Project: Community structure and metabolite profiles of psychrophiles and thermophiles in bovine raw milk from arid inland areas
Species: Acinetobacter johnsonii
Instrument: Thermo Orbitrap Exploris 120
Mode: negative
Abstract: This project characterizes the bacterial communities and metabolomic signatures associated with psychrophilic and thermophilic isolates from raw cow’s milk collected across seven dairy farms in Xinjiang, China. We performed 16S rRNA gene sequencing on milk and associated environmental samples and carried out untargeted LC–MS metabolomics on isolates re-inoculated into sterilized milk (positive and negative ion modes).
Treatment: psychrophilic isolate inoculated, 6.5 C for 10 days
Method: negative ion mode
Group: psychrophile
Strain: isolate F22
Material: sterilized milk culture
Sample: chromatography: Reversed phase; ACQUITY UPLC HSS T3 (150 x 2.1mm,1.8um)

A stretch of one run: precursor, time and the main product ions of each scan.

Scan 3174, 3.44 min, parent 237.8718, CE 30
237.8726 100
181.7324 40
51.1015 40

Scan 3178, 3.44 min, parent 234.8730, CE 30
234.8736 100
155.4229 37
97.8463 36
60.5936 36
70.0389 36
50.3882 33
177.8690 32

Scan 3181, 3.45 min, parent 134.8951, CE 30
134.8952 100
134.0477 12
135.0316 6
135.0463 3
134.0256 1

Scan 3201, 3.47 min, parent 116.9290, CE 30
116.9290 100
99.9262 2
73.0298 2

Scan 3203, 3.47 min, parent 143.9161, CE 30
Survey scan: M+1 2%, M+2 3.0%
99.9261 100
143.9167 28
62.9925 5
96.1084 5

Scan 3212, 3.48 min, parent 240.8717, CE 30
240.8714 100
76.8795 24
226.8495 23
74.0087 22

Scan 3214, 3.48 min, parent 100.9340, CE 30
73.0298 100
100.9336 83
59.0142 43
57.0348 34

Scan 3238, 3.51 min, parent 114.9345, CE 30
114.9347 100
84.0769 10
46.0615 10
103.0332 8

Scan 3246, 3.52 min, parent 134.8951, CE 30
134.8952 100
92.0260 1

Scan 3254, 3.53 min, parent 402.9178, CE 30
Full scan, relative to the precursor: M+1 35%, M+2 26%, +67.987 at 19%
174.9576 100
158.9794 63
320.7657 61
179.5274 55
102.1901 53
189.5957 52
161.3891 48

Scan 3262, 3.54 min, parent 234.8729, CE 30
234.8735 100
67.1752 37
89.4343 36

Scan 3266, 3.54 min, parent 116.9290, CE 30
116.9290 100
99.9262 2
73.0298 2

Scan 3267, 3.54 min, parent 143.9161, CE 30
99.9262 100
143.9162 29
100.9267 6
89.9907 5

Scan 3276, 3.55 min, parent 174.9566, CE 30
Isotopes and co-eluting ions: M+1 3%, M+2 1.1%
146.9617 100
44.9984 21
118.9668 9
174.9565 8

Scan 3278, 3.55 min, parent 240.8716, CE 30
240.8713 100
60.5708 20
131.6217 19
129.0266 18
193.9868 18
168.6418 17
199.4889 17
131.5573 16
161.7390 16
186.7671 15

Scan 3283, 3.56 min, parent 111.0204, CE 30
111.0206 100
41.9988 30
106.0900 15

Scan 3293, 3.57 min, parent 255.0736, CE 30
149.0487 100
199.0054 90
144.9834 88
149.1124 86

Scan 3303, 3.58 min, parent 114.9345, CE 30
114.9345 100
82.0436 10
102.9897 10
40.9652 9

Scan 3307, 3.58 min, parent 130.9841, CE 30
102.9892 100
70.9072 43
85.9275 42
81.9404 40
55.0548 38
59.0539 36

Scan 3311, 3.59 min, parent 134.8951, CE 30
134.8952 100
92.0260 1
123.1173 1

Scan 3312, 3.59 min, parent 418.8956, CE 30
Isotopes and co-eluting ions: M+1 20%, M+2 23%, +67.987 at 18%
174.9568 100
55.0713 19
87.7578 18
79.3531 17
57.3255 16
69.3154 16
171.3260 16

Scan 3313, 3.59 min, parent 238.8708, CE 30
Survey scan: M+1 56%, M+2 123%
238.8718 100
194.9067 54
61.5602 25
159.0398 24
84.8064 24
55.7362 22
145.7368 21

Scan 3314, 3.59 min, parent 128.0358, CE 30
128.0359 100
40.8379 22

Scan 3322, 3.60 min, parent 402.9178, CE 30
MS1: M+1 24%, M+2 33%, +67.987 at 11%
174.9563 100
158.9794 89
105.9467 73
174.3990 65

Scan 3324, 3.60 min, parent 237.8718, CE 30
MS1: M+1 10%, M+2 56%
237.8724 100
113.2990 34

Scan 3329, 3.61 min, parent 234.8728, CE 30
234.8743 100
148.9890 36
59.3166 33

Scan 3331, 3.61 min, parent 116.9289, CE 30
116.9289 100
99.9261 2
73.0298 2

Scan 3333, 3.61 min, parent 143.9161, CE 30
99.9261 100
143.9162 21
79.6483 6
98.0896 5

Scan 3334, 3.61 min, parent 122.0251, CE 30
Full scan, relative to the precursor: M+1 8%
122.0247 100
74.0134 12

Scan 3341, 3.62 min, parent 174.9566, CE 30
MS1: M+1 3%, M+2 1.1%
146.9617 100
44.9984 21
118.9668 9
174.9565 8

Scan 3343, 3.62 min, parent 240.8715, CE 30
240.8720 100
86.0073 24
56.9661 23

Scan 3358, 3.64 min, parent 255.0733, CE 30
125.8315 100

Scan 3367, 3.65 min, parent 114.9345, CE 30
114.9347 100
102.9898 16
65.0848 10
66.1915 10
44.3663 10
90.2642 9

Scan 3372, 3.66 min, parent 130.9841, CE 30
52.1159 100

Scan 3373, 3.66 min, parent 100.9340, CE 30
100.9338 100
73.0299 92
57.0349 28
59.0141 19

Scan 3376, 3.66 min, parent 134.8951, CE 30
134.8952 100
92.0257 1

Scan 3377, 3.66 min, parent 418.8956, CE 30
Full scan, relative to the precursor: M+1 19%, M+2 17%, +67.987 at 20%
174.9572 100
149.1116 25
177.8776 25
197.9989 23
60.0216 22

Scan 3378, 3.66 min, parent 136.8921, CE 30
136.8923 100
93.0351 12
42.9118 9

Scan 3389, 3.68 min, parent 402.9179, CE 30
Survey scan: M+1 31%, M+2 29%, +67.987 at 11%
174.9569 100
293.1759 38
158.9799 33
160.1608 28

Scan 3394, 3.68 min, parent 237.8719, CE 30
237.8737 100
59.0659 34
61.0363 31
83.0908 27

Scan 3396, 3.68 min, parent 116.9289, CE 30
116.9290 100
99.9262 2
73.0298 2

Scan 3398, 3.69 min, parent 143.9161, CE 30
99.9262 100
143.9164 25
42.8108 6
63.3246 6
51.2805 5
55.3264 5
109.7680 5
72.3031 5

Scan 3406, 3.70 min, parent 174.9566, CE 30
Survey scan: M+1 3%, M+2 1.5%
146.9617 100
44.9984 22
174.9567 8
118.9667 8

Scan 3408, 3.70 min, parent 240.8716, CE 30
240.8717 100
140.8205 30
73.1749 29
113.0329 27
70.7521 26

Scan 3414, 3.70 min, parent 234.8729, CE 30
234.8724 100
157.2393 55
60.6574 52
75.0927 51
63.6592 50
94.5090 48

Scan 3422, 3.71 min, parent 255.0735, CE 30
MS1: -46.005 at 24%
60.9022 100
185.4768 97
51.3787 91
50.8781 89
178.0942 87
55.1983 82
73.2016 79

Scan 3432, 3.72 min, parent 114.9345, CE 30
114.9345 100
44.9984 9
71.0140 8
93.9175 7

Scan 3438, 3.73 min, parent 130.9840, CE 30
102.9895 100
68.9985 41
42.9653 38

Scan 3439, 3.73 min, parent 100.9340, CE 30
73.0298 100
100.9340 81
59.0142 36
57.0349 23

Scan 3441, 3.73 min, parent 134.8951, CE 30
134.8951 100
107.1128 1
92.0255 1
80.8871 1
99.9071 1

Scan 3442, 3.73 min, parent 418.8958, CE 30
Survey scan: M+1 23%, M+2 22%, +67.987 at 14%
174.9568 100
288.9391 30
110.6442 27
126.6451 25
281.7722 25
53.2151 22
51.2260 22
77.6205 22
73.3242 21

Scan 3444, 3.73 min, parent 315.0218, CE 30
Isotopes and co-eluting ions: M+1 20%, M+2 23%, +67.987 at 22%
80.8377 100
58.3236 92
50.9494 89

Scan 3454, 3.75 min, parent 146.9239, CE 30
118.9668 100
44.9985 58
102.9340 38
41.0439 25

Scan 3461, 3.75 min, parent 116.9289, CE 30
116.9290 100
99.9262 2
73.0298 1

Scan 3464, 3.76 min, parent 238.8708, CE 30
238.8710 100
99.2231 39
57.8903 38
56.6311 37
116.9293 37

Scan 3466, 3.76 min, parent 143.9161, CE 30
99.9261 100
143.9160 33

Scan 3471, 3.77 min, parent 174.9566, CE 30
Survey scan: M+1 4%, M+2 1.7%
146.9617 100
44.9984 22
118.9667 8
174.9564 8

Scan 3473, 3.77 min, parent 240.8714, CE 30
240.8719 100
50.8968 21
52.0713 18
117.1237 18
112.9028 17

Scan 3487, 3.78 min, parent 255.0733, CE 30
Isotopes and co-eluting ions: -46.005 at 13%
64.7271 100
87.0571 92
178.3718 87
83.3004 86
85.6422 85
100.5978 81
107.0104 79

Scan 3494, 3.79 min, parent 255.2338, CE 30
255.2349 100
141.2043 33

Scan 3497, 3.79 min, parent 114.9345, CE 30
114.9347 100
107.4775 10
41.5885 10
75.3811 9
71.9380 9
59.0139 8
64.1607 8
98.7087 8
45.4498 7

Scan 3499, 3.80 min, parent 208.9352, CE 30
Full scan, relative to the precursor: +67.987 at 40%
100.4863 100
122.6842 97
203.9947 96
149.9040 93
66.3748 92
67.9458 85
74.3209 81

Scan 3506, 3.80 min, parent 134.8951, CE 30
134.8952 100
64.8983 1
79.9719 1
